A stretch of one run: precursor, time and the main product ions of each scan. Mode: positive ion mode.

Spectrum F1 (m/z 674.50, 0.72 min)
112.891 30
147.068 14
221.085 33
223.081 20
260.757 29
262.748 19
281.049 19
295.104 20
336.682 42
338.693 37
340.689 11
341.021 75
342.016 20
343.016 14
355.065 45
356.069 35
359.046 11
362.704 11
380.685 11
425.194 16
429.093 100
430.087 32
431.101 32
488.564 30
497.419 17
620.437 19
652.535 24
654.420 44
656.495 59
656.585 15
658.512 15
660.452 10
662.733 20
664.451 10
665.412 20
665.496 15

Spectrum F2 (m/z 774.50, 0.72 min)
112.895 41
114.888 27
221.080 17
264.756 15
281.048 12
282.060 9
322.709 15
336.685 29
338.690 10
370.654 11
486.560 18
503.128 17
514.607 13
522.509 8
530.548 13
558.494 44
560.481 20
562.493 9
578.481 9
634.452 33
636.399 14
660.461 14
690.422 10
696.364 10
708.363 10
710.334 10
720.457 10
754.634 25
758.214 87
759.234 79
760.223 100
761.213 51
762.222 15
764.224 10
765.243 15
768.694 20

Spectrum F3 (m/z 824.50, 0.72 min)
112.896 100
114.892 77
262.756 43
281.057 27
334.699 37
336.700 56
338.693 45
340.668 22
355.062 77
357.058 46
429.090 25
430.680 34
442.703 65
464.557 26
472.574 53
474.710 35
484.557 67
522.515 37
560.477 39
560.499 48
564.494 29
584.488 49
616.447 70
636.408 31
652.459 31
662.417 31
678.414 42
684.438 21
692.390 43
710.447 43
716.417 49
718.343 43
766.302 22
800.351 34
818.273 23
822.240 93

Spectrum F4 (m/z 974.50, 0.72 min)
112.894 50
114.892 19
262.765 31
676.448 20
696.354 27
708.349 24
766.314 21
816.273 29
822.261 29
838.255 30
838.330 22
844.229 23
855.265 30
860.221 60
862.151 15
862.218 15
864.209 30
898.177 100
904.184 15
908.210 23
912.185 16
918.141 39
918.213 23
922.133 31
932.156 24
934.141 59
939.245 16
950.197 24
953.190 32
954.158 40
957.135 32
962.100 24
962.201 16
964.159 72
966.319 24
969.183 24

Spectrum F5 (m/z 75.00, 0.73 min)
50.015 1
51.023 5
53.003 16
53.038 2
54.037 3
55.053 4
57.036 2
58.866 2
59.049 100
60.050 9
60.079 1
60.987 1
61.032 13
63.995 3
65.039 5
67.060 5
69.045 31
70.063 7
72.045 1
72.084 2
73.065 1

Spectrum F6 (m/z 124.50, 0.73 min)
51.023 7
55.054 19
57.071 10
58.065 31
59.049 49
59.073 10
65.039 15
67.054 10
69.071 10
71.049 7
72.082 8
73.064 33
77.040 16
79.054 14
81.070 15
83.049 8
89.060 8
91.055 19
95.048 8
104.073 6
105.073 12
107.049 7
107.083 13
109.072 11
109.101 9
111.045 9
112.895 6
114.091 9
115.072 7
116.066 15
117.072 7
118.086 100
119.089 6
121.030 16
122.066 6
122.096 7

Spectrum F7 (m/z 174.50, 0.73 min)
55.053 41
59.049 26
67.053 27
69.069 36
73.063 40
77.036 59
81.069 54
84.958 55
91.052 30
93.067 72
95.084 42
97.062 26
97.966 64
100.953 24
105.031 28
105.066 35
107.084 38
109.096 36
115.052 46
119.082 27
121.024 29
123.116 25
129.068 41
131.085 23
135.108 43
136.084 37
139.111 32
141.956 39
149.021 100
150.023 25
159.076 36
161.090 28
163.039 49
165.099 24
167.101 23
170.100 52

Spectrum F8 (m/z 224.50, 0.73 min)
55.053 13
57.069 16
69.068 23
77.038 21
79.054 12
81.068 16
91.053 23
93.068 19
105.068 15
109.098 11
111.115 31
119.085 14
121.027 14
129.068 28
133.099 15
135.116 11
140.999 12
145.102 20
149.021 62
153.127 12
159.065 14
165.055 13
173.087 15
177.054 16
177.128 17
185.111 11
203.144 16
205.157 100
206.166 24
207.030 15
214.085 13
217.103 11
217.152 14
219.176 39
220.180 41
221.180 20

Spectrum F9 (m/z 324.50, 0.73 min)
69.069 26
95.087 23
98.987 24
111.119 33
112.897 77
114.893 54
149.024 22
151.116 22
153.069 32
165.067 23
173.092 21
174.996 30
193.048 20
197.930 100
199.164 44
207.031 26
212.849 36
213.137 30
250.998 23
257.247 34
265.013 51
269.162 21
273.148 22
277.883 22
281.222 33
283.055 35
289.221 31
292.096 22
295.113 49
297.329 20
299.228 36
309.216 32
310.225 23
313.286 23
317.118 30
321.904 21

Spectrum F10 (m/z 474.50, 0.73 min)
73.047 16
112.897 13
114.896 8
147.067 25
149.047 10
207.032 33
208.034 7
209.031 8
221.083 43
222.087 7
223.062 12
225.048 10
262.757 6
281.055 20
282.053 9
283.053 6
295.103 14
296.093 8
324.989 16
334.690 8
340.695 8
341.020 100
342.023 44
343.015 25
344.019 10
369.117 22
370.124 6
429.087 30
430.093 12
431.089 17
445.121 52
446.123 30
447.109 11
448.110 8
459.166 9
462.151 8

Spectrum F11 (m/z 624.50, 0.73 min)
73.047 5
112.895 7
114.892 7
207.030 4
221.084 12
222.082 9
260.764 7
266.995 6
281.055 11
283.046 4
295.103 5
336.695 8
338.689 3
355.067 70
356.071 31
357.067 17
358.064 5
369.125 6
371.105 7
400.980 9
401.978 4
402.989 9
415.040 4
448.662 5
482.378 4
534.528 4
603.556 4
605.479 4
606.554 6
610.182 100
611.180 60
612.190 33
613.182 25
614.195 7
614.298 4
615.174 4

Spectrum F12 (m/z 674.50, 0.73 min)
112.895 30
114.892 11
207.031 10
221.087 13
260.762 12
262.752 18
266.749 7
295.097 11
334.698 15
336.692 11
338.686 20
341.011 36
342.012 7
343.018 6
344.713 7
355.063 17
371.113 6
381.298 6
411.345 6
429.086 100
430.090 44
431.089 17
464.236 6
466.566 15
470.575 6
472.579 8
484.552 4
490.545 9
540.545 9
558.501 5
564.481 7
651.558 8
656.513 8
660.452 5
663.781 5
668.530 8

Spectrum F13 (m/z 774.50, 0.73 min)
112.895 26
114.892 23
260.759 21
262.749 10
281.049 16
334.696 16
336.692 26
355.059 18
416.027 7
467.361 8
468.366 8
472.578 24
484.561 8
488.546 16
495.408 24
496.433 19
507.103 11
512.560 11
524.525 11
558.484 17
577.541 18
580.517 18
616.570 9
634.398 9
665.554 9
676.363 13
708.363 13
754.642 13
758.209 100
759.236 44
760.165 10
760.226 47
761.237 22
766.626 10
769.675 39
772.326 24

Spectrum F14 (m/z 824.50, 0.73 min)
112.896 100
114.894 71
222.087 11
227.133 11
260.765 18
262.765 41
264.762 54
281.052 37
282.066 12
320.723 26
322.710 13
334.698 30
336.703 10
338.688 44
341.020 13
355.063 14
429.090 23
464.562 16
486.549 16
508.574 33
522.525 50
523.461 25
537.495 25
551.455 34
553.496 26
579.545 88
598.425 36
620.451 18
626.611 27
634.452 37
656.444 19
694.379 10
712.341 29
775.571 41
810.338 31
822.265 31

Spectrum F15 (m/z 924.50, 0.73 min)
112.892 49
114.888 29
116.885 4
141.916 15
260.758 27
336.693 30
558.494 74
560.502 10
562.620 20
564.521 30
592.515 30
607.560 93
636.417 42
688.467 33
692.378 77
694.379 33
706.357 22
708.356 77
710.364 44
712.383 44
714.325 11
716.346 22
763.365 23
786.299 94
840.269 72
848.378 12
892.265 25
902.614 25
903.789 75
904.851 100
906.249 88
907.261 50
907.814 50
908.265 25
909.253 50
919.253 25

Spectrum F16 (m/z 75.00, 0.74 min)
50.014 3
51.027 3
52.029 5
53.003 17
53.038 8
55.057 13
56.050 7
59.049 100
60.048 13
60.078 2
60.985 2
61.030 12
62.016 3
63.025 2
65.040 6
66.046 3
69.044 28
70.063 2
72.042 1
72.085 7

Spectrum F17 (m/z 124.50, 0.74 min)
51.024 13
53.038 13
55.054 31
57.070 16
58.065 52
59.049 93
59.071 20
61.064 9
65.037 48
66.042 8
67.054 13
69.070 15
72.082 10
73.065 43
77.037 44
78.033 12
79.054 22
81.070 25
83.049 11
87.043 12
89.062 12
91.053 38
93.033 17
103.054 11
105.068 10
107.051 10
107.080 15
109.009 11
109.102 15
111.050 14
114.088 11
118.086 100
119.087 18
121.028 19
121.103 21
122.095 11

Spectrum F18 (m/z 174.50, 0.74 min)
55.054 52
56.940 43
65.036 36
67.053 44
69.068 47
77.037 42
79.052 53
81.069 42
83.050 26
84.958 50
91.053 62
93.066 40
95.083 36
97.965 32
105.069 34
107.081 27
115.052 51
117.066 44
121.028 38
128.061 44
129.070 62
130.062 27
135.044 32
135.088 35
141.072 40
141.957 36
143.082 24
149.022 100
150.026 23
152.066 29
153.068 28
153.126 39
159.084 32
163.039 41
165.035 41
167.075 31

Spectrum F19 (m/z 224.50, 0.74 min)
55.053 11
57.070 14
69.069 13
81.068 12
91.052 18
93.068 15
95.084 11
105.069 13
119.085 11
121.029 15
128.063 17
129.072 22
131.085 16
133.100 12
143.082 12
145.099 15
149.025 71
149.133 14
153.127 15
158.029 11
159.067 22
165.054 16
177.055 13
177.127 27
178.128 13
179.102 13
203.147 13
205.159 100
206.166 21
207.175 14
217.157 12
217.193 12
219.177 32
220.183 54
221.085 24
221.187 12

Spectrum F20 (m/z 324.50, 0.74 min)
98.984 24
111.119 33
112.895 61
114.895 26
123.118 22
145.117 29
149.026 19
149.144 19
157.090 32
159.095 33
167.097 28
197.929 100
199.173 31
207.031 35
208.098 25
212.856 22
223.069 33
224.133 25
228.903 23
233.075 23
257.249 21
262.759 25
281.047 40
282.059 22
293.188 45
293.879 53
303.117 34
303.211 19
304.222 23
311.190 60
313.114 41
313.285 35
315.142 27
317.119 31
321.263 31
321.897 47

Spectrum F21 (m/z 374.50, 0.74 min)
71.084 9
73.045 49
96.949 12
112.893 10
124.979 6
129.054 12
147.067 16
149.021 81
150.026 7
167.032 6
197.925 7
199.924 17
201.921 7
207.035 7
248.989 9
250.968 21
252.962 14
265.022 10
266.020 9
266.998 95
267.997 29
268.996 20
281.049 25
282.046 12
285.003 7
337.299 7
341.091 6
341.294 7
351.931 7
353.937 13
355.068 100
356.068 45
357.067 28
358.072 8
371.097 50
372.100 25

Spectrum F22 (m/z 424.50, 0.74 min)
81.066 14
112.894 28
114.892 17
147.063 36
149.021 48
150.028 16
185.115 29
207.030 100
212.842 20
221.083 81
222.089 22
223.065 28
225.041 34
260.754 21
262.762 14
279.150 28
281.049 39
282.052 17
283.044 16
295.101 81
296.103 40
297.103 30
298.094 13
336.692 14
338.675 18
341.016 52
342.020 31
343.024 16
369.123 28
385.148 28
387.157 15
402.387 19
407.280 22
413.259 27
413.373 22
417.376 15

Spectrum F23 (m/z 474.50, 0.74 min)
73.047 8
112.895 11
147.066 21
207.029 17
212.847 7
221.084 28
222.083 10
223.082 10
260.759 9
281.048 12
295.103 27
296.101 8
324.987 9
336.690 7
341.016 100
342.017 22
343.013 18
359.035 9
369.118 29
370.129 11
429.088 68
430.088 42
431.083 25
432.093 8
445.119 85
446.123 47
447.119 26
448.118 12
449.127 7
451.488 7
459.175 12
460.174 9
461.163 9
462.146 22
463.147 13
465.477 8

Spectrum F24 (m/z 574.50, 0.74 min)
112.896 42
114.891 26
212.842 18
221.085 42
284.300 16
286.762 31
295.111 21
319.178 17
325.211 17
330.746 18
336.687 13
355.068 23
360.710 18
369.124 14
372.666 19
383.285 14
411.394 20
467.394 16
483.377 21
490.664 21
494.588 41
524.470 44
535.433 25
549.497 17
551.203 34
551.372 17
551.497 100
552.210 26
553.546 43
557.100 23
557.364 17
562.506 58
565.522 17
566.605 17
567.155 17
567.538 17

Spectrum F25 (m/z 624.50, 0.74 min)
112.896 5
114.895 2
207.039 4
221.085 5
222.087 3
223.085 4
262.759 7
266.997 5
269.014 3
281.057 6
295.108 5
296.101 5
336.698 6
355.073 31
356.078 7
357.065 7
358.067 9
369.120 4
370.131 2
415.036 4
470.570 3
488.558 3
577.533 3
579.534 2
603.528 2
610.189 100
610.477 4
611.189 57
612.183 47
612.428 2
612.558 3
613.188 23
614.187 12
614.548 5
619.618 3
620.553 5

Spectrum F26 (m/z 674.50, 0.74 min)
112.895 61
114.892 34
147.061 17
186.832 15
212.840 21
221.083 58
260.762 55
262.762 69
264.754 17
267.012 29
267.261 12
281.048 48
295.095 24
336.690 72
340.682 40
341.025 83
342.020 40
343.011 66
355.069 61
356.077 47
357.076 24
360.719 10
362.716 20
429.091 100
430.094 74
431.087 44
481.398 31
495.377 8
510.601 32
524.464 8
530.542 8
565.065 25
607.563 9
622.426 9
654.459 27
655.573 9

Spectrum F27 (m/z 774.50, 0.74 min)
112.895 100
114.894 57
186.827 16
244.794 11
262.757 11
264.753 21
281.056 40
282.064 12
295.109 12
334.757 13
336.690 22
338.686 33
355.079 24
415.041 19
428.652 15
467.373 38
503.130 11
505.121 11
551.511 33
560.479 11
580.534 11
593.509 23
634.462 65
640.445 18
694.378 25
706.369 38
710.345 19
718.389 25
754.374 19
754.696 26
758.234 55
759.228 91
760.231 78
761.240 19
767.413 13
768.679 39

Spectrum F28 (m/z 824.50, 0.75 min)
112.895 100
114.894 99
227.133 10
260.749 11
262.755 22
334.691 37
336.705 24
338.693 31
355.067 57
470.566 29
486.562 15
495.392 15
523.465 30
544.499 16
551.472 8
551.502 31
552.526 47
579.558 8
581.498 24
582.636 8
600.489 24
603.698 25
605.705 25
626.629 33
635.477 34
660.434 9
708.337 27
710.345 9
722.384 18
728.435 9
730.357 27
744.408 9
746.394 45
817.691 48
820.342 38
822.783 29

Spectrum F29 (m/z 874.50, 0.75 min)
112.893 53
114.891 19
260.759 10
263.223 10
264.751 10
313.272 11
336.700 11
338.685 40
486.559 34
551.488 15
558.498 7
565.528 7
575.543 30
577.512 15
577.533 91
579.523 49
580.538 23
594.473 30
596.451 15
603.525 23
604.549 31
607.559 15
619.529 39
620.451 31
634.430 55
687.431 33
706.361 25
708.359 25
724.412 17
826.283 18
850.798 100
852.847 46
857.261 9
858.291 37
862.769 55
866.764 9

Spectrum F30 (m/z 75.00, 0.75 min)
50.015 4
50.872 1
51.022 4
53.001 12
53.037 4
54.003 1
54.036 2
55.014 1
55.053 8
56.048 4
58.068 2
58.874 5
59.048 100
60.048 7
60.080 3
61.031 27
62.963 2
63.994 2
65.038 6
66.042 2
67.055 8
68.055 4
69.043 44
70.045 2
70.063 2
71.056 4
72.044 2
72.080 7
73.067 5

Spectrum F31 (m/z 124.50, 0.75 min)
51.023 16
53.037 11
55.016 10
55.052 23
57.063 17
58.064 83
59.048 57
59.072 20
61.028 11
65.036 87
67.039 22
67.055 12
69.073 11
70.063 11
71.047 8
71.949 14
72.081 12
73.063 12
77.037 37
78.045 13
79.051 17
80.026 15
80.944 9
83.050 8
83.084 12
91.054 20
93.059 23
96.045 8
97.063 10
114.085 9
115.051 7
116.066 7
118.085 100
119.050 11
120.044 8
121.025 23

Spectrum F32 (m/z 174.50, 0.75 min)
55.052 25
59.049 17
65.036 18
69.068 27
73.064 18
77.038 24
79.054 28
84.958 18
91.053 25
93.068 30
97.968 22
105.034 22
107.086 28
111.115 18
117.067 33
119.082 20
122.088 17
128.064 19
129.071 17
131.081 26
133.098 17
135.111 18
139.094 27
141.066 18
141.957 23
143.081 19
149.022 100
152.063 29
153.068 17
155.089 31
161.093 24
163.038 43
165.071 16
168.072 17
170.095 21
171.102 19

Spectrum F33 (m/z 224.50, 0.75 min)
55.054 9
69.071 19
77.039 16
91.052 18
93.070 14
111.116 21
117.070 13
121.035 9
121.065 10
121.100 9
129.070 29
129.129 12
141.001 23
145.098 18
147.116 9
149.025 60
151.111 12
153.130 11
155.072 10
158.027 15
159.065 16
165.055 25
175.151 9
177.056 19
177.127 13
203.147 11
205.158 100
206.160 13
207.118 10
207.176 10
214.091 21
217.106 17
217.161 13
219.175 36
220.182 24
222.114 11

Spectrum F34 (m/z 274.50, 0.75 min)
57.069 3
112.896 2
121.028 9
129.078 2
135.115 2
137.064 2
147.113 2
149.022 100
150.025 11
161.095 4
175.108 3
195.109 2
197.121 3
201.169 2
203.109 3
205.084 14
206.090 2
207.028 2
217.193 2
223.093 2
229.218 3
235.206 3
249.214 2
251.196 3
255.178 2
256.159 2
257.221 3
259.088 2
259.205 6
261.141 2
265.215 2
267.185 2
270.281 2
271.187 3
271.262 3
272.188 2

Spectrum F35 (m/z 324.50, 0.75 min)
98.984 74
112.894 76
114.892 38
119.087 33
121.098 28
127.069 40
133.096 35
149.024 41
153.007 28
159.078 39
174.991 41
197.928 79
199.102 54
199.168 43
223.063 34
228.090 39
245.194 32
251.052 32
257.236 41
260.764 25
262.758 25
265.165 33
281.050 39
287.207 34
289.156 26
301.185 26
304.142 58
305.249 27
313.161 27
313.270 59
314.270 27
315.249 72
317.112 100
317.203 36
318.117 55
321.899 55

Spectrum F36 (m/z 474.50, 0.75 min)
112.894 6
147.066 21
207.032 16
221.083 24
222.085 8
223.074 10
260.768 5
281.054 11
283.056 8
295.107 22
296.105 6
297.104 7
336.688 7
338.684 13
341.020 100
342.019 33
343.017 24
355.073 7
369.125 31
370.125 8
371.114 11
429.091 52
430.092 27
431.088 18
443.136 5
445.123 84
446.121 60
447.123 40
448.121 11
451.479 13
459.176 12
460.176 14
461.173 9
462.151 28
463.149 7
466.158 6

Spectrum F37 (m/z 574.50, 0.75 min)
112.894 55
114.890 66
177.163 19
221.082 70
223.073 46
227.129 21
239.099 29
260.754 65
262.755 61
264.749 23
281.037 47
284.290 40
295.106 32
297.102 41
313.269 25
334.684 43
336.691 100
338.680 26
341.266 35
355.066 58
355.275 18
356.071 27
356.287 18
357.055 53
362.695 27
370.131 45
371.252 18
374.670 27
453.332 40
486.549 21
535.194 43
544.522 33
552.507 33
559.483 44
560.485 56
564.082 45

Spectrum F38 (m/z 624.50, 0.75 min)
112.894 24
114.895 10
147.069 8
212.844 14
221.087 35
260.771 7
264.746 6
266.998 16
268.995 6
281.054 25
282.059 8
283.054 14
286.776 8
296.107 8
297.099 7
334.693 6
336.686 7
348.714 5
355.069 100
356.070 45
357.066 36
358.070 7
370.118 9
371.100 7
400.993 6
401.984 7
415.025 10
438.653 5
484.558 5
508.554 6
534.598 6
610.180 72
611.184 50
612.174 54
613.178 21
614.576 6

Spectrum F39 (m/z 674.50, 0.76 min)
112.892 40
114.888 14
212.853 9
221.085 17
260.756 17
262.759 20
267.000 10
281.043 9
295.103 16
318.704 11
336.705 8
341.015 40
343.018 9
355.068 36
372.654 9
374.661 12
380.674 9
400.985 18
411.317 9
429.086 100
430.088 29
431.094 10
464.547 10
467.369 20
484.415 13
488.554 10
493.383 14
497.356 14
512.581 24
584.474 15
644.458 15
654.510 12
667.530 12
670.178 16
671.601 32
672.534 8

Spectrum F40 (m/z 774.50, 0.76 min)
112.896 32
114.895 15
221.099 13
262.755 12
281.052 24
282.052 11
322.702 18
336.702 19
468.370 24
481.343 11
486.564 11
495.439 8
504.109 8
531.502 11
556.474 12
566.523 9
568.518 12
586.484 30
607.476 15
607.542 9
617.492 12
660.420 9
701.468 10
712.343 13
716.399 23
754.677 10
758.221 100
758.659 13
759.228 71
760.215 42
761.230 37
766.677 14
768.297 7
768.344 7
768.704 17
770.522 14

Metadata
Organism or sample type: Homo sapiens
Mass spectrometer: TripleTOF 5600+
Method: SWATH positive mode
Clinical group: NASH with hepatocellular carcinoma
Material: serum
Study: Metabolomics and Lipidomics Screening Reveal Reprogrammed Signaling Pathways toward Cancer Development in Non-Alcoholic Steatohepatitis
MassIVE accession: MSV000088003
